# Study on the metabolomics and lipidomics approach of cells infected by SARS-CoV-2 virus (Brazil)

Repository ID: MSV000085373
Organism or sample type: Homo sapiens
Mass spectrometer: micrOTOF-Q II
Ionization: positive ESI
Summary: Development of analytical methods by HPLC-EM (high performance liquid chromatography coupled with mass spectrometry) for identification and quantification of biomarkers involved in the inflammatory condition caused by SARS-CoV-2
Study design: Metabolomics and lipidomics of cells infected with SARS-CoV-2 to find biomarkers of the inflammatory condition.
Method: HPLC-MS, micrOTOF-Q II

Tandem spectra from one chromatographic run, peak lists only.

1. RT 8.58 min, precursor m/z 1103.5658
strong (>30%): 758.5717 529.0773 1103.5688 759.5599 780.5221
medium (5-30%): 760.5816 781.5447 531.0818 535.0344 184.1085 775.9029 603.5344 786.6380 321.9890 501.2817 1086.6035 760.8478 808.5566 98.9846 551.2380 809.6189 377.2713 810.7927 813.6097 977.8560 538.2610 690.2667 703.5745 721.3634 1081.9109 315.0739 508.3199 913.7612 302.0176 744.9938 347.0673

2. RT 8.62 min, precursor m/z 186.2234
strong (>30%): 130.1581
medium (5-30%): 186.2228 128.1440 105.0600 131.1575

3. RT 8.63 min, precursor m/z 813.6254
strong (>30%): 301.1068 124.9972 778.9750 472.2805 184.1101 508.3103 668.5965 704.6349 185.1175 546.3394 667.9540 758.5338 276.0789 422.0818 478.9808 386.3011 589.9123 314.0992 750.9701 789.9934 624.7292 547.2241 682.2833 315.1094 781.2535 317.9758
medium (5-30%): 797.6735 494.2834 630.8165 794.6685 104.1202 810.2435

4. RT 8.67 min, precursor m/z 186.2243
strong (>30%): 130.1566
medium (5-30%): 128.1336 186.2282 117.0714

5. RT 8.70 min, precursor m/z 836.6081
strong (>30%): 184.0876 836.6042 269.0955 352.1203 494.2003 734.5779 577.5371 598.5851 547.2914 391.0406 130.0344 407.9739 578.5081 478.3189 345.9964 658.3525 798.9357 479.2089 826.9498 672.4122 802.9167 344.0349 346.9969 548.9696 579.5939 546.3308
medium (5-30%): 476.9482 576.4959 780.8223 446.2625 562.7403 739.4089 370.3265 732.4653 834.0928 741.9460

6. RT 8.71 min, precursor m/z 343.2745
strong (>30%): 99.0905 302.0067 111.1116 97.0770 300.0291 325.2433 112.0977 307.2318
medium (5-30%): 156.0901 283.2166 256.0366 327.2583 110.0845 323.3005 132.9383 273.1705 264.2697 100.9464 285.2006 257.0557 212.0343 305.2162 118.0721 293.2082 326.2345 166.9668 302.8546 297.6862 309.0221 323.7500 264.0055

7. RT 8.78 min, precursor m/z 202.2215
strong (>30%): 142.1579 100.1064
medium (5-30%): 114.9404 143.1641 102.0819 54.9605
weak (<5%): 143.0408

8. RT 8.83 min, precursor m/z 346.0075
strong (>30%): 302.0222 112.0950 97.0669 303.0305
medium (5-30%): 99.0855 258.0367 143.0001 327.2815 111.1070 164.9735 109.0556 340.1057 325.2420 101.9462 283.1162 98.0755 127.1153 113.0051 257.0042 154.9949 117.9490 142.0284 264.2641 300.0510 344.1750 113.1018 95.0852 173.0262 280.8891 107.9697 301.6972 116.9466 259.0194 150.0546
weak (<5%): 112.0219

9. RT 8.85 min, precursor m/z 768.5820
strong (>30%): 768.5897
medium (5-30%): 766.5754 630.5740 625.5194 629.5316
weak (<5%): 627.5275 626.5259 758.5806 184.0780 159.1158 507.3418 628.5529 104.1020 345.9831 389.9917 701.9742 344.0058 98.9729 682.9375 711.4666 139.0407 371.0283 330.2880 721.4503 734.1343 257.0795 355.2389 338.2294 356.1368 657.1210 737.3266 310.3047 322.9375 665.2243 170.0363 458.2066

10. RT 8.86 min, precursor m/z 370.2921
strong (>30%): 370.2933
medium (5-30%): 107.0615 368.2726 111.0725 280.0446 99.0365 311.1976 305.9969 298.2198 268.3132 84.0965 328.2025
weak (<5%): 103.0338 353.1293 250.2008 265.0147 101.0553 324.9973 355.0458 269.1242 351.0983 281.9841 268.2053 290.1741

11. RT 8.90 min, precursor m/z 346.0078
strong (>30%): 112.0979 302.0170
medium (5-30%): 303.0079 97.0741 258.0255 172.0310 99.0859 346.0026 114.9754 300.8803 131.0014 154.9884 173.0285 111.0876 128.9525 96.1105 132.9756 132.0685 157.9984 111.9805 131.9824 261.0129 327.2712 107.0308 99.9809 266.1705 102.9799 103.0456 98.0829 170.0103 64.0264 233.2237
weak (<5%): 295.2238 115.9754 272.0879 304.0276

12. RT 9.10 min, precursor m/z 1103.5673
strong (>30%): 758.5657 1103.5695 529.0617 759.5701
medium (5-30%): 760.5974 542.4703 184.0753 703.5656 575.4963 780.5328 468.3455 809.5721 146.9652 124.9880 750.4926 542.3311 496.3188 829.6048 752.4728 781.5352 417.3403 529.2547 810.6361 615.9050 738.4664 1086.6205 262.2420 686.4872 581.3615 647.5569 693.0491 1071.6234 530.0793 712.4237 761.5837 841.3140

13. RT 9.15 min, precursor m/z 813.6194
strong (>30%): 813.6209
medium (5-30%): 124.9963 184.1305 468.3334 104.1090 368.0005 98.9766 452.2397 478.2718 417.1949 550.2838 351.1197 798.4737 759.5752 469.2726 472.2679 726.5247 538.5045 758.5294 572.9852 185.0811 797.3097 502.3370 621.6792 704.5656 796.2770 452.5265 516.1620
weak (<5%): 526.9949 780.5577 603.5340 629.5794 359.7498 764.4833 370.3086 471.0914

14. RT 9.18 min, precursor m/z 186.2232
strong (>30%): 130.1603 186.2212
medium (5-30%): 97.9669 83.9422 128.0696

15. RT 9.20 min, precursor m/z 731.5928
strong (>30%): 731.5836 729.5844 124.9950
medium (5-30%): 184.0799 104.1034 337.2664 713.5947 712.9819 591.5453
weak (<5%): 392.3011 688.1433 339.2836 494.3145 524.9942 589.5389 627.6249 264.2633 730.0053

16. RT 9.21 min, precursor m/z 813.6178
strong (>30%): 759.5602 758.5692 124.9989 468.3204 131.0871 184.0786 92.9773 769.5779 528.2773 299.0563 716.5652 503.3195 785.6036 754.4861
medium (5-30%): 703.6635 713.0960 387.3034 519.3967 469.3346 159.0302 467.9464 616.0958 693.6810 504.4499 523.3613 809.9792 810.2501 811.3647

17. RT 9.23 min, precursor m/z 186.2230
strong (>30%): 130.1569 186.2209
medium (5-30%): 132.0049 125.9600 131.1571

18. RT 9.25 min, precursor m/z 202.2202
strong (>30%): 142.1537 100.1067
medium (5-30%): 90.0813 143.1629 142.0210
weak (<5%): 99.9898

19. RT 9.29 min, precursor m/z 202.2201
strong (>30%): 142.1598 100.1094 143.1624
medium (5-30%): 101.1061 99.0947 184.2232 132.9500 143.8669

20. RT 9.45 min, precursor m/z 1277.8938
strong (>30%): 520.3367 758.5616 1277.8960 521.3390 759.5670
medium (5-30%): 104.1045 760.5711 184.0748 522.3438 502.3323

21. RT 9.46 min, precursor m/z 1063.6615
strong (>30%): 1063.6675 104.1038 520.3372 544.3368
medium (5-30%): 521.3333 545.3509 526.3281 542.3212 484.2456
weak (<5%): 546.3598 502.3293 184.0854 522.3555

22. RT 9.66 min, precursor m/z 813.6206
strong (>30%): 813.6130 184.0712 758.5601
medium (5-30%): 781.6031 759.5844 503.2761 109.0969 124.9988 522.3503 471.8563 711.5620 576.4757 761.2806 518.3293 728.5870 810.5688 754.2473 808.7236 809.4923 502.2824
weak (<5%): 654.3239 778.5261 105.1016 280.0866 440.3189 579.8275 289.0845 403.3108 458.8305

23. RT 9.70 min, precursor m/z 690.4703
strong (>30%): 690.4699
medium (5-30%): 124.9950 184.0706
weak (<5%): 104.1065 688.5179 444.3139 585.0206 209.0024 426.2102 435.2199 518.4119 519.3210 108.0831 520.3128 651.4849 446.2909 687.5473 504.3058 478.3461 346.0201 599.2716 601.0626 629.3788 537.2242 146.9728 266.1115 399.9855 517.4167 105.1093 688.1249 102.0841 382.9214 525.8224 687.1008 647.8503 505.3429

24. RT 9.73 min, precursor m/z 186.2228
strong (>30%): 130.1521
medium (5-30%): 131.1628 129.8609 132.9517

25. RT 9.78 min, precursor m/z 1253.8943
strong (>30%): 496.3367 758.5648 1253.8986 759.5670
medium (5-30%): 497.3399 184.0754 104.1039 760.5775 478.3268
weak (<5%): 498.3444

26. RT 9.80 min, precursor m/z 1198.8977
strong (>30%): 496.3362 1198.9047
medium (5-30%): 184.0729 497.3367 104.1024 703.5684 704.5663 478.3279

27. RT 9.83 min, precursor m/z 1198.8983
strong (>30%): 1198.8984 496.3377 184.0741
medium (5-30%): 104.1056 497.3372 703.5723 704.5764 478.3326 498.3508
weak (<5%): 685.5593 510.3439

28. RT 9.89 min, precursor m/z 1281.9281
strong (>30%): 496.3393 786.5974 1281.9313
medium (5-30%): 497.3397 787.5990 784.5821 1279.9209 104.1038 758.5640 788.6049 522.3539 785.5917 478.3252
weak (<5%): 184.0761

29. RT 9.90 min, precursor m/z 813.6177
strong (>30%): 813.6179
medium (5-30%): 758.5770 124.9974 184.0809 519.3436 101.0890 759.5636 796.4838 522.3821 575.6989 630.4940 717.4980 758.7986 512.3558 518.3511 595.3898 799.5838 757.7037 809.5952 810.3326
weak (<5%): 106.1047 535.3829 757.9410 759.1700 807.5406 522.1521 755.8577 811.7841 523.9798 810.5891 798.6780

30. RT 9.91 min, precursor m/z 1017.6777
strong (>30%): 1017.6818 104.1057 496.3331 522.3510
medium (5-30%): 523.3545 497.3291 478.3240 504.3233 524.3490 105.1107 184.0717
weak (<5%): 339.3643 505.3636 759.5525 510.3398 459.2438

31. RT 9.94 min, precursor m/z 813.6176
strong (>30%): 813.6088
medium (5-30%): 104.1105 758.5882 759.5737 522.3242 324.1523 185.0732 419.2366 184.0742 502.3187 341.3167 313.2711
weak (<5%): 498.3391 519.3196 787.6300 420.2116 542.4725 573.5859 778.5377 771.5590 622.4058 809.1564 793.0565 507.3758 553.2853 490.5602 756.5559 757.5524 755.7324 809.7450 754.4803 810.6879 810.1140 811.1727 632.8251

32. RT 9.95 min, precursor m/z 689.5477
strong (>30%): 689.5523 124.9954
medium (5-30%): 184.0747 671.5511 544.3378
weak (<5%): 651.8989 98.9787 560.5202 644.1860 478.3541 633.4081 671.7473 322.0762 302.0028 635.4208 581.0463 104.1135 674.4590 686.5589 496.3780 677.4429 518.3197 521.8630 687.2023 546.6174 687.4878 346.0080 578.3147 618.3152 685.7495 291.9565 455.2833 466.7801 612.6365 671.3701

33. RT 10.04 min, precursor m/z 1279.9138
strong (>30%): 522.3528 758.5655 1279.9082 523.3604 759.5788
medium (5-30%): 496.3404 104.1055 184.0790 760.5669 784.5797 786.5969 524.3568 497.3257 504.3430 787.5922

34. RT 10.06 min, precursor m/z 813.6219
strong (>30%): 813.6266
medium (5-30%): 758.5751 124.9942 184.0808 457.1151 127.0042 104.1053 522.3544 99.0042 518.3051 259.9857 335.9641 796.5822
weak (<5%): 800.5992 667.5358 810.0143 771.5509 575.7601 808.5912 265.9583 764.9169 541.6854 395.4008 525.3491 57.9315 620.7918 458.5581 808.8214 797.5901 811.1200 791.3052 196.2433 810.7936 760.5674

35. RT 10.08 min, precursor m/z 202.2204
strong (>30%): 142.1602 100.1089
medium (5-30%): 146.1489 102.0893 184.2145 112.1043 143.1491

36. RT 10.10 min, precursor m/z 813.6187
strong (>30%): 813.6201
medium (5-30%): 758.5710 759.5625 184.1035 124.9966 522.3417 660.4923 805.1363 573.5025 649.4409 423.3269 502.2922 523.3633 524.4011 101.0544 780.5477
weak (<5%): 737.5162 809.9733 810.5709 185.0686 630.4843 379.2838 602.5146 532.9226 676.4645 294.1230 800.5598 724.1719 662.9673 582.6346 572.5173 287.8184 334.3907 779.4797

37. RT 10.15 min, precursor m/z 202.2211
strong (>30%): 100.1105 142.1564
medium (5-30%): 101.1097 143.1580 146.1415 128.1317

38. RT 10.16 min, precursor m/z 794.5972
strong (>30%): 794.5994
medium (5-30%): 184.0797 104.0994 737.4397 655.5345
weak (<5%): 424.1347 784.5527 125.0053 781.5294 508.3645 603.2970 467.1425 107.0779 788.1968 653.5566 769.7726 520.5264 760.6039 412.3799 792.3358 534.2732 746.0262 466.3806 737.6111 350.2956 637.4960 750.5373 782.5788 786.6146 791.1188 779.6299 589.4351 758.4586 252.1888 778.5294 781.6620

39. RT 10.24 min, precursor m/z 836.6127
strong (>30%): 836.6082
medium (5-30%): 125.0231 87.0924 184.0831 122.0929 780.7883 568.0322 577.5158 104.0915 577.6434 560.4653 534.2154 821.2346 834.6693 785.8036 577.1422 618.2311 804.5119 388.3026 583.8087 834.0302
weak (<5%): 732.6650 833.0273 775.5104 833.3730 534.8273 678.4471 833.8065 486.0772 833.2445 818.8480 540.0465

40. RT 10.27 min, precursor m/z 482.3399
strong (>30%): 341.3007 104.1022
medium (5-30%): 124.9970 342.3054 480.3348 98.9779 311.3136 310.3119 421.2706 343.3013
